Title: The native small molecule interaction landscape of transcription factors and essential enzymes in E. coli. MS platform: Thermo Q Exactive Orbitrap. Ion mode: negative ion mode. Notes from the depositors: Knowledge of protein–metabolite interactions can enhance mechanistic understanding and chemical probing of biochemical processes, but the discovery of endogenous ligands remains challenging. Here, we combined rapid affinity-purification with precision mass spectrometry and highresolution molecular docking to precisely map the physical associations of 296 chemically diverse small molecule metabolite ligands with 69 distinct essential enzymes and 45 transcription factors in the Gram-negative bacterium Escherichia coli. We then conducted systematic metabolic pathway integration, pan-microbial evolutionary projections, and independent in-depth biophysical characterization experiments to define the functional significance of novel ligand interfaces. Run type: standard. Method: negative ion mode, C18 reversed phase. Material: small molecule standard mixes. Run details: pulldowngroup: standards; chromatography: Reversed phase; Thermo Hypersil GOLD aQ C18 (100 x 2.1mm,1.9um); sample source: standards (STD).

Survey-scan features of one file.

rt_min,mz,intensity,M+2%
7.48,175.016,4.8e4,-
7.49,592.835,4.9e4,-
7.51,539.325,9.5e4,-
7.51,282.901,4.7e4,-
7.53,382.341,5.0e4,-
7.53,329.304,4.6e4,-
7.54,505.874,8.0e4,-
7.54,419.228,5.1e4,-
7.56,412.893,5.8e4,-
7.56,392.926,5.1e4,-
7.58,635.562,1.1e5,-
7.58,207.138,5.8e4,-
7.58,748.797,5.3e4,-
7.59,403.918,5.0e4,-
7.59,492.856,4.5e4,-
7.59,471.259,4.0e4,-
7.59,365.137,4.0e4,-
7.61,509.457,6.6e4,-
7.61,343.212,4.3e4,-
7.63,439.415,6.0e4,-
7.63,579.535,5.8e4,-
7.63,438.882,5.1e4,-
7.63,369.192,5.0e4,-
7.63,199.133,4.8e4,-
7.63,358.951,4.1e4,-
7.64,547.312,5.6e4,-
7.64,361.187,4.9e4,-
7.66,195.102,5.1e4,-
7.68,651.557,5.2e4,-
7.69,510.822,5.9e4,-
7.69,565.323,4.9e4,-
7.69,386.194,4.6e4,-
7.71,799.548,1.1e5,-
7.71,353.270,5.2e4,-
7.71,592.836,4.6e4,-
7.72,607.567,5.4e4,-
7.74,572.863,1.1e5,-
7.74,373.223,4.6e4,-
7.74,361.223,4.4e4,-
7.76,623.561,8.4e4,-
7.76,326.314,7.6e4,-
7.76,551.539,6.1e4,-
7.76,524.844,5.5e4,-
7.77,467.205,5.7e4,-
7.77,374.189,4.3e4,-
7.79,393.170,5.7e4,-
7.79,299.056,5.0e4,-
7.79,284.941,4.7e4,-
7.81,420.921,9.6e4,-
7.81,523.473,6.7e4,-
7.81,392.926,6.1e4,-
7.81,315.051,6.1e4,-
7.81,329.305,6.0e4,-
7.81,491.250,5.2e4,-
7.81,240.949,4.8e4,-
7.81,535.276,4.6e4,-
7.81,295.228,4.5e4,-
7.81,864.719,3.9e4,-
7.82,605.551,6.7e4,-
7.82,395.353,5.2e4,-
7.82,503.249,5.2e4,-
7.82,460.330,4.9e4,-
7.84,523.330,9.7e4,-
7.84,327.145,6.9e4,-
7.84,429.249,6.0e4,-
7.84,308.962,4.6e4,-
7.84,531.316,4.5e4,-
7.86,656.827,9.3e4,-
7.86,619.567,8.5e4,-
7.86,298.247,7.1e4,-
7.86,535.509,5.8e4,-
7.86,176.983,5.6e4,-
7.86,437.887,5.0e4,-
7.86,313.129,4.9e4,-
7.86,365.137,4.3e4,-
7.89,362.941,8.8e4,-
7.89,283.119,6.6e4,-
7.89,870.737,5.9e4,-
7.89,594.163,5.5e4,-
7.89,455.279,5.1e4,-
7.89,439.118,4.8e4,-
7.89,296.951,4.3e4,-
7.91,704.299,1.1e5,-
7.91,565.556,5.1e4,-
7.91,336.957,4.4e4,-
7.92,333.192,7.4e4,-
7.92,772.792,5.7e4,-
7.92,834.762,5.7e4,-
7.92,268.886,4.7e4,-
7.92,379.154,4.6e4,-
7.92,244.963,4.4e4,-
7.96,369.301,5.0e4,-
7.97,275.150,8.3e4,-
7.97,183.102,6.1e4,-
7.97,535.545,5.5e4,-
7.97,376.894,5.5e4,-
7.97,266.151,5.5e4,-
7.97,832.764,5.4e4,-
7.97,361.150,5.4e4,-
7.97,438.882,4.9e4,-
7.99,389.218,8.4e4,-
7.99,417.249,5.5e4,-
7.99,311.150,4.4e4,-
7.99,453.866,4.2e4,-
8.01,353.306,5.3e4,-
8.01,479.446,4.2e4,-
8.01,557.298,4.1e4,-
8.02,224.974,6.8e4,-
8.02,401.218,6.5e4,-
8.02,343.140,6.1e4,-
8.02,517.264,5.3e4,-
8.02,346.903,5.2e4,-
8.04,459.260,5.3e4,-
8.04,748.796,5.0e4,-
8.04,373.223,4.9e4,-
8.06,429.249,5.4e4,-
8.06,640.848,5.0e4,-
8.06,600.862,4.6e4,-
8.06,528.870,4.6e4,-
8.06,391.286,4.4e4,-
8.07,331.140,7.3e4,-
8.07,677.608,7.1e4,-
8.07,415.197,5.9e4,-
8.07,551.504,5.4e4,-
8.07,633.820,5.2e4,-
8.07,445.208,4.9e4,-
8.09,290.964,7.8e4,-
8.09,287.113,7.4e4,-
8.09,409.163,5.3e4,-
8.09,371.149,5.2e4,-
8.09,174.894,4.6e4,-
8.09,437.887,4.4e4,-
8.14,341.233,7.4e4,-
8.14,207.138,5.0e4,-
8.15,506.872,8.1e4,-
8.15,357.228,5.1e4,-
8.15,792.789,5.0e4,-
8.17,369.192,5.9e4,-
8.17,453.235,5.3e4,-
8.19,424.424,1.1e5,-
8.19,368.946,5.3e4,-
8.19,313.129,5.3e4,-
8.19,444.901,4.6e4,-
8.20,246.936,4.9e4,-
8.20,435.224,4.3e4,-
8.20,199.133,4.2e4,-
8.24,180.972,7.0e4,-
8.24,475.255,6.3e4,-
8.24,359.207,5.7e4,-
8.25,665.608,6.2e4,-
8.25,517.265,4.6e4,-
8.25,395.353,4.4e4,-
8.25,457.280,4.3e4,-
8.27,498.848,8.4e4,-
8.27,644.851,8.0e4,-
8.27,839.574,6.9e4,-
8.27,480.880,5.4e4,-
8.27,870.733,4.5e4,-
8.29,439.379,1.1e5,-
8.29,473.278,7.7e4,-
8.29,610.819,7.1e4,-
8.29,216.936,6.3e4,-
8.29,355.285,5.4e4,-
8.29,427.173,5.3e4,-
8.29,214.058,4.9e4,-
8.30,594.163,5.4e4,-
8.32,510.891,8.1e4,-
8.32,447.260,6.2e4,-
8.32,195.102,5.4e4,-
8.32,437.887,4.4e4,-
8.32,296.951,4.0e4,-
8.34,300.902,9.6e4,-
8.34,419.228,6.4e4,-
8.34,361.186,5.1e4,-
8.34,213.112,4.8e4,-
8.35,463.255,8.4e4,-
8.35,453.866,4.9e4,-
8.37,446.905,1.2e5,-
8.37,239.092,7.1e4,-
8.37,491.286,7.0e4,-
8.37,323.186,6.7e4,-
8.37,519.281,6.0e4,-
8.37,297.134,5.9e4,-
8.37,526.909,5.2e4,-
8.37,309.174,4.9e4,-
8.37,407.228,4.7e4,-
8.39,368.889,1.0e5,-
8.39,217.107,7.2e4,-
8.39,394.604,7.0e4,-
8.39,816.785,5.8e4,-
8.39,353.306,5.7e4,-
8.39,365.137,4.4e4,-
8.40,354.345,7.2e4,-
8.40,168.962,7.0e4,-
8.40,590.843,6.1e4,-
8.40,211.097,5.4e4,-
8.40,175.016,4.9e4,-
8.40,391.233,4.5e4,-
8.42,227.165,8.1e4,-
8.42,565.322,6.5e4,-
8.42,383.280,6.0e4,-
8.42,169.086,5.8e4,-
8.42,250.063,5.1e4,-
8.42,503.249,5.0e4,-
8.42,425.327,5.0e4,-
8.44,317.196,6.3e4,-
8.44,379.197,5.3e4,-
8.44,371.148,5.2e4,-
8.44,367.285,4.7e4,-
8.45,227.092,7.7e4,-
8.45,375.166,7.5e4,-
8.45,269.139,6.6e4,-
8.45,245.102,5.6e4,-
8.47,350.923,1.0e5,-
8.47,316.948,7.6e4,-
8.47,876.752,5.5e4,-
8.47,589.844,4.5e4,-
8.49,521.260,7.9e4,-
8.49,528.870,5.8e4,-
8.49,259.155,5.8e4,-
8.49,459.260,5.0e4,-
8.50,437.436,1.1e5,-
8.50,234.911,6.2e4,-
8.50,311.150,5.6e4,-
8.50,201.112,5.5e4,-
8.50,634.866,4.9e4,-
8.52,492.898,9.6e4,-
8.52,174.894,5.1e4,-
8.52,283.228,4.6e4,-
8.53,608.875,9.4e4,-
8.53,514.893,7.4e4,-
8.53,594.858,6.8e4,-
8.53,551.306,6.7e4,-
8.53,503.286,5.4e4,-
8.53,282.901,5.1e4,-
8.53,854.756,4.7e4,-
8.53,717.712,4.3e4,-
8.55,477.270,6.5e4,-
8.55,487.254,6.2e4,-
8.55,415.197,5.5e4,-
8.55,249.951,5.2e4,-
8.55,313.129,4.6e4,-
8.57,558.872,4.8e4,-
8.58,479.250,7.8e4,-
8.58,460.329,5.6e4,-
8.58,473.903,5.2e4,-
8.58,567.301,4.4e4,-
8.60,591.462,1.1e5,-
8.60,239.128,8.6e4,-
8.60,301.165,8.1e4,-
8.60,343.176,7.6e4,-
8.60,429.213,7.5e4,-
8.60,459.223,6.6e4,-
8.60,169.086,5.9e4,-
8.60,195.102,5.5e4,-
8.60,343.212,5.4e4,-
8.60,414.889,5.3e4,-
8.62,447.260,5.7e4,-
8.62,710.817,5.6e4,-
8.62,704.801,5.5e4,-
8.62,295.227,4.6e4,-
8.63,562.884,7.3e4,-
8.63,301.129,7.1e4,-
8.63,792.788,5.8e4,-
8.63,296.951,5.3e4,-
8.63,412.893,5.1e4,-
8.63,475.218,4.5e4,-
8.65,311.222,7.9e4,-
8.65,315.181,7.3e4,-
8.65,241.144,7.2e4,-
8.65,433.208,5.8e4,-
8.65,355.285,5.6e4,-
8.65,480.880,5.3e4,-
8.67,740.777,9.5e4,-
8.67,319.097,6.6e4,-
8.67,349.187,6.4e4,-
8.67,457.280,5.8e4,-
8.70,656.826,8.5e4,-
8.70,453.394,8.0e4,-
8.70,419.228,6.6e4,-
8.70,870.734,6.3e4,-
8.70,558.871,5.9e4,-
8.70,478.850,5.3e4,-
8.70,266.151,5.3e4,-
8.70,592.834,5.2e4,-
8.70,207.138,5.1e4,-
8.70,453.866,4.5e4,-
8.72,325.238,7.3e4,-
8.72,654.865,6.5e4,-
8.72,481.426,6.1e4,-
8.72,379.197,5.2e4,-
8.73,283.155,9.4e4,-
8.73,242.176,7.0e4,-
8.73,201.076,6.6e4,-
8.73,557.869,6.5e4,-
8.73,417.249,6.1e4,-
8.73,439.118,5.7e4,-
8.73,224.974,4.7e4,-
8.75,571.497,1.1e5,-
8.75,466.470,8.4e4,-
8.75,791.551,6.0e4,-
8.75,541.891,4.6e4,-
8.76,817.560,1.1e5,-
8.76,605.587,7.6e4,-
8.76,610.875,6.2e4,-
8.76,855.589,5.2e4,-
8.78,531.316,5.3e4,-
8.80,429.248,5.8e4,-
8.80,772.792,5.3e4,-
8.80,175.016,5.3e4,-
8.81,289.129,6.8e4,-
8.81,563.306,6.8e4,-
8.81,341.160,5.9e4,-
8.83,417.249,6.0e4,-
8.85,233.154,6.8e4,-
8.85,201.112,5.8e4,-
8.85,251.007,5.2e4,-
8.86,229.108,7.6e4,-
8.86,918.729,6.9e4,-
8.86,511.293,6.0e4,-
8.86,214.002,5.6e4,-
8.86,506.835,5.1e4,-
8.88,231.017,6.3e4,-
8.90,717.712,6.3e4,-
8.90,361.150,6.2e4,-
8.90,311.259,5.4e4,-
8.90,312.904,5.1e4,-
8.91,854.758,6.9e4,-
8.91,502.137,6.5e4,-
8.91,509.879,6.0e4,-
8.91,393.169,5.1e4,-
8.93,313.129,6.8e4,-
8.93,562.884,6.6e4,-
8.93,357.156,6.3e4,-
8.93,482.304,6.2e4,-
8.95,355.176,6.6e4,-
8.95,475.254,5.1e4,-
8.96,453.234,5.1e4,-
8.96,311.150,4.7e4,-
8.98,634.830,9.7e4,-
8.98,381.113,6.8e4,-
8.99,639.838,5.6e4,-
9.01,632.870,8.0e4,-
9.01,724.800,7.4e4,-
9.01,656.826,7.1e4,-
9.01,493.266,6.6e4,-
9.01,487.254,5.4e4,-
9.02,244.947,5.0e4,-
9.04,902.751,7.8e4,-
9.04,285.134,6.7e4,-
9.04,780.803,6.0e4,-
9.04,563.307,4.9e4,-
9.07,665.828,6.1e4,-
9.11,557.870,6.7e4,-
9.11,792.790,5.9e4,-
9.11,567.300,5.6e4,-
9.12,383.280,5.7e4,-
9.12,397.331,5.6e4,-
9.12,772.791,5.2e4,-
9.14,867.605,7.9e4,-
9.14,808.586,7.3e4,-
9.14,778.593,6.5e4,-
9.14,701.539,6.4e4,-
9.14,359.207,5.7e4,-
9.14,361.150,5.4e4,-
9.15,674.803,8.1e4,-
9.17,634.622,8.5e4,-
9.17,572.846,7.0e4,-
9.17,854.759,6.2e4,-
9.17,327.144,5.7e4,-
9.17,217.001,5.6e4,-
9.17,855.591,5.1e4,-
9.19,317.124,7.8e4,-
9.19,447.260,5.4e4,-
9.19,266.151,4.8e4,-
9.20,984.714,5.7e4,-
9.22,414.889,5.2e4,-
9.24,902.752,8.2e4,-
9.24,405.916,7.4e4,-
9.24,654.865,6.3e4,-
9.25,852.742,5.7e4,-
9.27,493.266,6.3e4,-
9.27,381.113,5.3e4,-
9.27,435.224,5.3e4,-
9.28,214.002,6.6e4,-
9.28,772.790,6.6e4,-
9.28,452.897,6.5e4,-
9.28,349.186,5.2e4,-
9.30,656.828,7.9e4,-
9.30,752.816,7.5e4,-
9.30,620.833,7.1e4,-
9.30,261.978,6.9e4,-
9.30,720.787,6.3e4,-
9.30,835.767,6.1e4,-
9.32,233.154,6.1e4,-
9.33,401.181,7.2e4,-
9.33,632.870,7.1e4,-
9.33,375.166,6.5e4,-
9.33,594.163,6.3e4,-
9.33,297.134,5.3e4,-
